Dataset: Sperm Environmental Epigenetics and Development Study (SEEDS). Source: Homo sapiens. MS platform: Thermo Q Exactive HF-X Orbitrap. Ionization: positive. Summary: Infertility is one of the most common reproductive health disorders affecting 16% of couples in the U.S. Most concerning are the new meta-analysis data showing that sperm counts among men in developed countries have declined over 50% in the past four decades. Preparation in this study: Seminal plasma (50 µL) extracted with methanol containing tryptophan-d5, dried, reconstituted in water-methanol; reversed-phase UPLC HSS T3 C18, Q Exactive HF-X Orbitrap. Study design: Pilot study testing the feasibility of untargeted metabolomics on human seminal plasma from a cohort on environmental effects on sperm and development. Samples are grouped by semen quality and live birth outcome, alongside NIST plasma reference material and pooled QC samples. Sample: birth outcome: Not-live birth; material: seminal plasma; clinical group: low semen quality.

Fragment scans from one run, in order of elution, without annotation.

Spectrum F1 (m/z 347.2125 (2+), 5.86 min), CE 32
84.0809:100 85.0284:6 85.0841:3 110.0712:14 129.1028:8 156.0774:8 195.0863:4 213.1000:8 301.0889:6 315.6960:4 319.0982:9 320.6899:3 329.2029:7 329.6924:14 330.2002:3 338.2066:27 338.7028:30 339.2004:7 347.2159:70 519.3085:3 529.3039:8 547.3130:19 548.3127:5 565.3179:5

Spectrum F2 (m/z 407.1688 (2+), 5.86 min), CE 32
69.0698:6 72.0806:6 84.0809:11 86.0965:47 88.0394:7 110.0714:59 129.1023:6 164.1183:6 209.1404:11 237.1348:7 252.0801:6 252.5743:5 253.0909:6 282.6064:8 283.1001:7 291.6145:8 304.6204:18 305.1151:13 313.6275:19 317.6281:6 334.1524:7 348.1557:16 352.1644:8 370.1688:100 370.6692:28 392.1637:37 392.6654:11 580.2629:6

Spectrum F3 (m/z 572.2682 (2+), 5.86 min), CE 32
84.0445:51 84.0806:36 86.0966:45 87.0560:12 101.0711:23 102.0556:16 105.0664:9 110.0716:100 129.1017:46 130.0501:65 136.0759:14 141.1029:12 147.0764:83 156.0770:10 185.1648:10 186.1249:23 201.1238:23 203.1031:18 209.1315:12 213.1619:9 216.0966:10 234.1097:41 239.1516:31 256.1765:13 565.9388:15 567.2913:10 615.9409:22 750.3840:13

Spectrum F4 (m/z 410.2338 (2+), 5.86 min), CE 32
72.0806:33 84.0444:31 84.0810:100 86.0964:64 88.0388:14 102.0553:15 110.0716:90 120.0810:49 129.1024:69 130.0863:18 136.0754:33 167.0921:13 186.1259:17 195.0846:15 196.0977:27 201.1266:16 231.1146:13 277.1185:69 281.1484:13 305.1150:14 335.1655:13 346.2043:15 388.1833:17 392.2109:16 401.2299:15 442.2382:13 460.2751:27 753.3831:22

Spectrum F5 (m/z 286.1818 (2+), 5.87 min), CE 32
70.0652:100 71.0681:3 72.0808:25 86.0964:21 116.0707:81 138.0516:4 143.1181:30 171.1114:7 185.0984:6 188.0692:11 189.0715:26 197.1287:4 203.1023:26 219.6627:4 225.1701:4 239.1501:54 240.1530:6 256.1765:50 257.1792:5 277.1763:14 277.6762:5 286.1792:4 316.1802:3 341.2662:12 369.2609:39 370.2578:7 454.2750:3 472.2883:9

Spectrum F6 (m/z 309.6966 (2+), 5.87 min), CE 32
83.0604:6 84.0809:4 93.0449:4 110.0715:93 111.0745:3 156.0770:8 286.6945:5 300.6915:21 301.1928:8 309.6967:100 334.2354:3 352.2477:4 418.2969:4 435.3203:5 436.3071:16 437.3121:4 463.3163:5 481.3271:25 482.3301:6

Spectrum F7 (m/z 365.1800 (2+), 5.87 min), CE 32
70.0289:17 70.0652:100 86.0961:8 110.0714:12 119.0493:5 123.0438:9 147.0436:6 165.0544:7 229.1550:19 251.1095:6 281.1734:11 290.1805:6 291.1191:10 299.6337:12 304.1779:9 313.1831:33 313.6837:8 327.1823:5 336.1867:37 336.6903:17 341.6909:7 342.1833:11 347.1776:6 352.2480:6 355.6913:12 387.1595:11 484.1745:10 501.2035:30

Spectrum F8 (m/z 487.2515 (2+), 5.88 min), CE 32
70.0657:7 72.0809:44 84.0446:9 84.0811:8 86.0964:9 88.0397:10 110.0717:19 120.0807:11 127.0867:13 129.1024:9 141.1020:21 169.0971:16 183.1134:5 186.1239:100 201.1236:18 214.1186:35 229.1198:8 239.1526:7 313.1900:5 416.1815:5 433.2025:5 487.2483:6 532.2726:20 572.3256:5 661.3203:22 662.3261:4 760.3826:53 761.3851:14

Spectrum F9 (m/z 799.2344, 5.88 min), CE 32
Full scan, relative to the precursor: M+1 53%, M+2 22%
69.9845:1 84.0446:2 84.0807:1 86.0963:2 101.0716:1 110.0712:3 129.1030:2 170.9648:1 199.7932:1 388.7512:1 532.2396:1 781.2578:1 799.2338:100

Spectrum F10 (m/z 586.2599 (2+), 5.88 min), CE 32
86.0965:14 87.0552:3 88.0393:4 110.0715:34 129.1025:3 141.1024:5 156.1019:6 158.0918:4 175.1194:13 201.1236:46 202.1262:3 229.1180:5 253.0929:8 276.1667:3 357.6702:5 444.2936:3 462.2463:12 472.2036:10 472.7046:4 528.7494:4 534.2361:4 577.2665:10 577.7481:6 578.2563:4 586.2644:100 714.3339:8 829.3530:3 943.3986:6

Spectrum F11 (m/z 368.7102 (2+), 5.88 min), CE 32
69.0698:15 84.0441:28 91.0542:13 92.0532:13 130.0502:15 131.0854:26 133.1015:44 147.0764:11 152.1068:12 153.1154:21 192.1390:18 220.1333:13 238.1445:79 239.1504:40 256.1768:32 308.1854:18 310.1839:9 332.2228:12 341.2655:12 350.2325:100 351.2360:17 359.7035:14

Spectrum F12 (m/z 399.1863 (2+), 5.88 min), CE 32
69.0704:9 70.0294:11 70.0653:12 70.3513:8 72.0807:14 84.0445:21 84.0812:37 86.0964:56 87.0559:14 88.0394:25 110.0717:100 123.3201:8 129.1030:52 130.0659:15 131.0820:8 141.1026:13 156.0773:21 156.1037:11 201.1251:62 362.1841:19 377.1891:32 387.8561:17 392.5399:9 399.1889:32 416.8991:11 424.1865:18 455.2595:13 679.0323:9
